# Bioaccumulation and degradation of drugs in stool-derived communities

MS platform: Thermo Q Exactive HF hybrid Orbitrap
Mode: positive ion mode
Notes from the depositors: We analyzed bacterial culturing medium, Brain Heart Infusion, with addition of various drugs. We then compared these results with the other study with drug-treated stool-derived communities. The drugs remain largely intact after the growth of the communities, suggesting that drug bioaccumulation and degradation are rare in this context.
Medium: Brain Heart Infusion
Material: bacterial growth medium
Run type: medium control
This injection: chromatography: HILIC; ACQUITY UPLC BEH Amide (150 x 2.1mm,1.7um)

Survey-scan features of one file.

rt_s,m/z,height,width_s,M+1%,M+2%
69,177.0951,1.9e5,3,-,-
69,324.0749,1.9e5,6,-,-
69,303.0863,1.7e5,7,-,-
70,143.0704,3.3e5,10,-,-
70,136.0428,2.4e5,3,-,-
70,95.0495,2.0e5,4,-,-
70,191.1278,1.7e5,23,-,-
70,316.2483,2.4e6,10,20,-
70,152.0707,2.1e6,5,9,-
70,120.0810,1.4e6,5,10,-
70,212.0918,1.0e6,9,-,-
70,198.0735,7.9e5,4,-,-
70,98.0604,7.3e5,5,-,-
70,134.0965,6.8e5,6,-,-
70,220.0969,3.1e5,8,-,-
70,271.0378,2.8e5,3,-,-
70,84.0448,2.8e5,6,-,-
70,172.9564,2.7e5,11,-,-
70,107.0494,2.6e5,8,-,-
70,209.0921,2.4e5,16,-,-
70,350.2326,2.0e5,3,-,-
70,176.0918,2.2e6,4,-,-
70,212.1030,1.6e6,4,9,-
70,144.0656,6.8e5,6,-,-
70,195.0765,6.3e5,5,-,-
70,81.0339,4.9e5,5,-,-
70,226.1186,4.3e5,5,-,-
70,226.0121,3.8e5,22,-,-
70,171.0764,2.6e5,4,-,-
70,72.0449,2.4e5,10,-,-
70,136.0757,2.3e5,7,-,-
70,173.0921,2.2e5,3,-,-
71,181.0972,1.1e6,5,-,-
71,112.0395,5.8e5,3,-,-
71,285.1809,3.5e5,7,-,-
71,114.0552,3.2e5,5,-,-
71,221.0645,3.2e5,6,-,-
71,219.1744,2.2e5,11,-,-
71,178.1075,2.1e5,4,-,-
71,225.1121,2.0e5,6,-,-
71,110.5220,2.0e5,12,-,-
71,174.1277,1.9e5,28,-,-
71,157.0972,1.9e5,5,-,-
71,186.0913,1.7e5,5,-,-
71,210.0874,1.9e6,4,13,-
71,282.1196,6.7e5,7,-,-
71,125.1075,6.4e5,10,-,-
71,184.0576,5.8e5,4,-,-
71,149.0597,3.7e5,28,-,-
71,194.0852,3.6e5,4,-,-
71,267.0774,3.2e5,5,-,-
71,212.1394,3.0e5,4,-,-
71,247.0913,2.8e5,5,-,-
71,212.1281,2.4e5,7,-,-
71,323.1449,2.4e5,3,-,-
71,228.1231,1.9e5,27,-,-
71,308.0076,1.7e5,4,-,-
72,184.0968,1.9e6,6,-,-
72,100.0396,7.0e5,3,-,-
72,196.1082,4.1e5,7,-,-
72,156.1020,4.0e5,4,-,-
72,128.0707,3.3e5,6,-,-
72,329.1346,1.8e5,3,-,-
72,137.1074,1.5e6,5,11,-
72,156.1132,3.6e5,8,-,-
72,75.5572,2.8e5,11,-,-
72,146.0812,2.7e5,5,-,-
72,177.1386,2.0e5,6,-,-
72,131.0816,1.9e5,4,-,-
72,185.9889,1.8e5,24,-,-
73,150.0550,1.5e6,9,-,-
73,273.0595,3.1e5,5,-,-
73,179.1260,3.0e5,5,-,-
73,130.0864,2.6e5,20,-,-
73,183.0765,1.8e5,9,-,-
73,247.1189,1.7e5,2,-,-
73,137.0458,1.9e6,6,-,-
73,129.0660,1.2e6,7,-,-
73,112.0396,7.9e5,5,-,-
73,295.1223,7.8e5,6,-,-
73,287.1601,2.7e5,27,-,-
73,185.1000,2.2e5,4,-,-
73,407.0648,2.1e5,7,-,-
73,174.0550,6.7e5,6,-,-
73,208.0275,2.3e5,6,-,-
73,144.0808,2.2e5,5,-,-
74,110.0603,5.6e5,5,-,-
74,178.1227,1.9e6,5,-,-
74,130.1227,1.7e6,4,7,-
74,126.0551,1.5e6,6,-,-
74,149.1074,1.1e6,6,11,-
74,202.0863,2.2e5,8,-,-
74,75.5586,2.0e5,12,-,-
74,127.1230,1.9e5,5,-,-
74,191.0816,1.7e5,16,-,-
75,194.1540,1.3e6,37,-,-
75,156.0655,1.2e6,5,-,-
75,188.1070,1.1e6,5,13,-
75,239.1178,8.9e5,5,27,-
75,131.0452,5.1e5,3,-,-
75,146.1540,3.7e5,6,-,-
75,141.9834,3.6e5,22,-,-
75,219.1128,3.2e5,7,-,-
75,170.1175,3.0e5,7,-,-
75,101.1076,2.3e5,5,-,-
75,147.0441,2.2e5,7,-,-
75,284.0621,8.2e5,7,-,-
75,195.1228,5.7e5,37,-,-
75,218.1539,5.0e5,45,-,-
75,96.0811,3.7e5,6,-,-
75,260.1282,2.2e5,5,-,-
75,78.5572,2.2e5,5,-,-
75,242.1387,1.8e5,10,-,-
75,78.5586,1.7e5,5,-,-
75,124.0759,2.4e6,4,7,-
75,138.0550,2.3e6,5,8,-
75,139.0424,3.8e5,3,-,-
75,222.0761,2.9e5,9,-,-
75,235.1540,2.5e5,36,-,-
75,183.1492,2.4e5,7,-,-
75,326.2326,2.3e5,6,-,-
75,296.2072,1.8e5,12,-,-
76,182.0812,1.4e6,8,10,-
76,126.1278,8.9e5,5,-,-
76,228.0866,7.4e5,5,-,-
76,229.1183,5.3e5,4,-,-
76,153.1023,3.8e5,5,-,-
76,89.1158,3.5e5,25,-,-
76,237.1696,2.9e5,35,-,-
76,216.0690,2.4e5,6,-,-
76,397.1466,1.7e5,2,-,-
77,261.0282,2.6e5,3,-,-
77,296.1341,2.2e5,5,-,-
77,80.0499,2.1e5,9,-,-
77,113.1076,1.9e5,6,-,-
77,538.5386,1.7e5,28,-,-
77,196.0969,8.8e5,10,-,-
77,180.1019,4.5e5,8,-,-
77,398.1559,3.3e5,4,-,-
77,172.0757,2.7e5,4,-,-
77,384.2743,2.3e5,3,-,-
77,135.0442,2.3e5,6,-,-
77,208.1080,2.1e5,13,-,-
77,103.0579,1.9e5,3,-,-
77,347.0649,1.7e5,2,-,-
78,169.0581,1.5e6,4,-,-
78,317.9948,1.0e6,12,-,-
78,158.1540,7.0e5,35,-,-
78,242.0222,5.2e5,4,-,-
78,104.0709,3.3e5,5,-,-
78,182.1540,1.8e5,26,-,-
78,259.1442,1.8e5,7,-,-
78,293.1456,1.4e6,3,-,-
78,69.0340,2.2e5,6,-,-
78,319.1264,2.1e5,7,-,-
78,169.1336,2.0e5,27,-,-
78,303.0275,1.8e5,7,-,-
78,164.1070,2.5e6,19,10,-
78,142.0611,1.6e6,5,-,-
78,128.0819,3.0e5,5,-,-
78,175.0424,2.2e5,5,-,-
78,245.0922,2.2e5,6,-,-
78,94.0291,2.2e5,10,-,-
78,153.0546,2.0e5,7,-,-
79,171.0652,6.0e5,6,-,-
79,87.0444,2.0e5,14,-,-
79,259.9307,2.0e5,4,-,-
80,235.9116,4.8e5,5,-,-
80,241.1182,3.2e5,9,-,-
80,324.9194,2.4e5,4,-,-
80,183.0686,2.2e5,3,-,-
80,227.0315,2.1e5,5,-,-
80,369.2384,1.9e5,9,-,-
80,168.1230,1.7e5,32,-,-
80,189.0757,2.5e6,6,10,-
80,114.1279,2.1e6,6,8,-
80,176.1281,4.8e5,5,-,-
80,193.1435,4.8e5,35,-,-
80,101.0600,3.7e5,38,-,-
80,216.9057,3.4e5,5,-,-
80,133.0761,3.3e5,4,-,-
80,115.1232,2.7e5,13,-,-
80,115.0949,2.4e5,34,-,-
80,205.0972,1.9e5,10,-,-
80,169.0689,1.9e5,4,-,-
80,198.1767,1.8e5,20,-,-
80,224.2009,1.7e5,11,-,-
80,129.0547,9.3e5,6,-,-
80,139.0424,6.4e5,3,-,-
80,128.1071,4.5e5,11,-,-
80,237.9095,4.5e5,5,-,-
80,111.0442,4.1e5,5,-,-
80,223.1441,3.7e5,6,-,-
80,172.1331,3.6e5,7,-,-
80,218.9037,3.1e5,5,-,-
80,267.1340,2.8e5,7,-,-
80,322.9212,2.6e5,3,-,-
80,243.1340,2.5e5,12,-,-
81,215.1024,9.6e5,5,-,-
81,232.1190,2.8e5,28,-,-
81,263.1488,2.7e5,4,-,-
81,239.0550,2.0e5,8,-,-
81,197.0807,1.7e5,5,-,-
81,257.9323,1.7e5,4,-,-
81,336.2169,1.6e6,12,23,-
81,186.1488,3.8e5,7,-,-
81,151.0967,3.3e5,14,-,-
81,109.0781,3.2e5,4,-,-
81,253.1281,3.1e5,5,-,-
81,158.0925,2.7e5,3,-,-
81,680.4798,2.5e5,26,-,-
81,290.1055,2.0e5,4,-,-
81,287.0073,1.8e5,3,-,-
81,183.1016,1.7e5,23,-,-
82,169.0971,1.4e6,7,-,-
82,257.1132,1.0e6,5,-,-
82,120.0809,5.2e5,4,-,-
82,239.1278,4.9e5,30,-,-
82,135.0475,3.3e5,3,-,-
82,240.0866,2.9e5,6,-,-
82,134.0601,2.2e5,4,-,-
82,180.0880,1.6e6,7,8,-
82,123.0918,1.5e6,9,-,-
82,226.1073,1.2e6,12,12,-
82,268.0015,4.7e5,4,-,-
82,227.1026,3.8e5,8,-,-
82,263.0333,3.4e5,8,-,-
82,266.1388,2.3e5,5,-,-
82,230.0958,2.2e5,4,-,-
82,270.1811,2.0e5,5,-,-
82,199.1077,1.7e5,9,-,-
82,150.0372,1.1e6,5,-,-
82,140.0818,8.1e5,5,-,-
82,167.0815,2.7e5,6,-,-
83,171.0877,2.1e6,3,-,-
83,226.0710,2.0e6,7,11,-
83,151.0390,1.6e6,6,9,-
83,118.0864,7.5e5,8,-,-
83,272.1129,4.8e5,7,-,-
83,248.0588,3.9e5,6,-,-
83,135.1017,3.5e5,34,-,-
83,198.0874,3.2e5,5,-,-
83,252.1091,3.0e5,5,-,-
83,214.0708,2.1e5,5,-,-
83,162.0220,1.7e5,5,-,-
83,135.0917,8.9e5,5,-,-
83,161.0921,6.5e5,5,-,-
83,338.3418,4.5e5,36,-,-
83,176.0595,2.6e5,5,-,-
83,202.1074,2.1e5,14,-,-
83,115.0868,2.1e5,4,-,-
83,531.0809,1.8e5,2,-,-
84,393.1267,3.1e5,4,-,-
84,255.1340,2.0e5,7,-,-
84,171.0877,2.2e6,4,8,-
84,110.0603,8.0e5,6,-,-
84,132.0656,4.0e5,5,-,-
84,217.1181,2.6e5,4,-,-
84,156.1019,2.1e5,12,-,-
84,385.3506,1.8e5,21,-,-
84,334.2043,1.8e5,5,-,-
84,566.5698,1.8e5,25,-,-
84,117.0912,1.7e5,34,-,-
85,180.1594,1.4e6,37,-,-
85,342.1736,6.5e5,4,-,-
85,126.0550,6.3e5,7,-,-
85,179.1179,4.4e5,7,-,-
85,234.1336,4.0e5,30,-,-
85,155.1067,2.0e5,21,-,-
85,170.0812,2.2e6,6,-,-
85,211.1077,5.5e5,7,-,-
85,72.0813,3.5e5,35,-,-
85,177.0673,2.5e5,5,-,-
85,180.1132,1.9e5,19,-,-
85,252.1806,1.9e5,20,-,-
85,138.0550,2.1e6,4,9,-
85,338.0182,1.4e6,5,13,-
85,379.0447,3.6e5,5,-,-
85,154.0863,3.2e5,6,-,-
85,214.1072,2.4e5,13,-,-
85,351.1339,2.3e5,3,-,-
85,70.0656,2.2e5,36,-,-
85,75.0533,1.9e5,11,-,-
85,244.1907,1.8e5,29,-,-
85,517.0762,1.7e5,4,-,-
86,130.1227,1.7e6,6,10,-
86,137.0458,1.7e6,5,8,-
86,97.0764,1.3e6,4,-,-
86,384.3472,6.5e5,26,-,-
86,77.5493,5.9e5,11,-,-
86,130.0500,3.6e5,13,-,-
86,565.5666,3.3e5,29,-,-
86,188.0917,2.7e5,9,-,-
86,135.0554,2.6e5,5,-,-
86,204.0867,2.2e5,6,-,-
86,223.1077,2.1e5,15,-,-
86,252.9905,2.0e5,5,-,-
86,190.1074,1.8e5,16,-,-
86,206.1175,5.5e5,7,-,-
86,250.1108,1.8e5,7,-,-
87,77.5508,4.2e5,11,-,-
87,142.0975,2.0e5,5,-,-
87,168.1383,1.8e5,9,-,-
87,249.1345,1.7e5,12,-,-
87,160.0969,4.9e5,6,-,-
87,176.0634,4.0e5,4,-,-
87,209.1021,2.7e5,5,-,-
87,151.0967,2.5e5,5,-,-
87,221.1285,2.3e5,5,-,-
87,231.0839,2.2e5,5,-,-
87,126.0744,2.2e5,25,-,-
87,265.1105,1.7e5,4,-,-
87,166.1227,1.4e6,5,13,-
87,124.0395,5.7e5,6,-,-
87,191.0914,2.7e5,5,-,-
87,143.1180,2.1e5,4,-,-
87,214.1074,2.0e5,6,-,-
87,246.1125,1.9e5,18,-,-
88,111.0919,1.5e6,12,-,-
88,144.0656,1.4e6,8,-,-
88,204.1019,8.6e5,7,-,-
88,142.0863,8.1e5,9,-,-
88,285.1445,5.2e5,7,-,-
88,144.1383,5.0e5,11,-,-
88,212.1030,3.6e5,5,-,-
88,537.5355,3.6e5,29,-,-
88,209.1286,2.6e5,6,-,-
88,251.1278,1.9e5,18,-,-
88,249.2061,1.9e5,35,-,-
89,152.0586,3.0e5,5,-,-
89,146.0812,2.4e5,6,-,-
89,300.1451,1.8e5,7,-,-
89,553.2615,1.7e5,4,-,-
89,305.0856,9.3e5,5,-,-
89,125.0904,7.7e5,26,-,-
89,565.2000,4.5e5,4,-,-
89,191.9961,3.5e5,6,-,-
89,310.2196,2.8e5,15,-,-
89,126.1027,2.6e5,5,-,-
89,284.1238,2.4e5,4,-,-
89,254.1390,2.2e5,13,-,-
89,198.1489,2.1e5,21,-,-
89,184.1080,1.8e5,9,-,-
89,310.1000,1.8e5,9,-,-
89,321.0595,1.7e5,4,-,-
89,273.1705,1.7e5,8,-,-
89,110.0351,1.7e5,5,-,-
89,70.7763,1.7e5,5,-,-
89,166.0975,2.4e6,35,-,-
89,258.1125,1.6e6,7,19,-
89,192.1019,1.6e6,6,11,-
89,171.1492,1.1e6,36,-,-
89,178.0862,1.0e6,7,-,-
89,298.2013,5.6e5,9,-,-
89,172.0756,3.1e5,4,-,-
89,329.2432,2.9e5,4,-,-
89,230.1176,2.5e5,8,-,-
89,70.7751,2.3e5,5,-,-
89,210.0584,2.1e5,31,-,-
89,295.1651,2.0e5,12,-,-
89,382.2586,1.8e5,12,-,-
90,128.0819,2.4e5,6,-,-
90,98.0716,2.4e5,33,-,-
90,383.0285,1.7e5,5,-,-
91,356.2431,1.8e6,12,22,-
91,293.1472,1.1e6,10,-,-
91,259.1652,8.8e5,10,-,-
91,210.1489,7.0e5,6,-,-
91,258.0973,7.0e5,6,-,-
91,207.1241,6.8e5,31,-,-
91,208.1332,5.8e5,9,-,-
91,197.0921,4.5e5,10,-,-
91,228.1959,3.4e5,29,-,-
91,301.0851,2.7e5,7,-,-
91,160.1333,2.5e5,6,-,-
91,183.0686,2.4e5,4,-,-
91,370.2590,2.0e5,6,-,-
91,322.2014,1.8e5,9,-,-
91,222.0871,1.8e5,3,-,-
91,334.2044,1.7e5,3,-,-
91,213.1132,1.7e5,33,-,-
91,171.1380,1.7e5,13,-,-
91,133.0761,9.1e5,5,-,-
91,200.0917,7.0e5,7,-,-
91,253.1183,6.6e5,5,-,-
91,218.1023,3.4e5,5,-,-
91,191.9621,3.0e5,8,-,-
91,167.1180,2.7e5,7,-,-
92,141.0659,2.8e5,5,-,-
92,140.0706,8.2e5,5,-,-
92,84.0812,7.6e5,33,-,-
92,113.1075,3.5e5,5,-,-
92,127.0868,1.8e5,7,-,-
92,98.0604,1.1e6,4,-,-
92,161.0710,5.0e5,8,-,-
92,158.0925,4.8e5,4,-,-
92,210.0761,2.5e5,5,-,-
93,94.0652,2.2e6,2,-,-
93,166.0863,7.9e5,6,-,-
93,416.3521,5.4e5,4,40,-
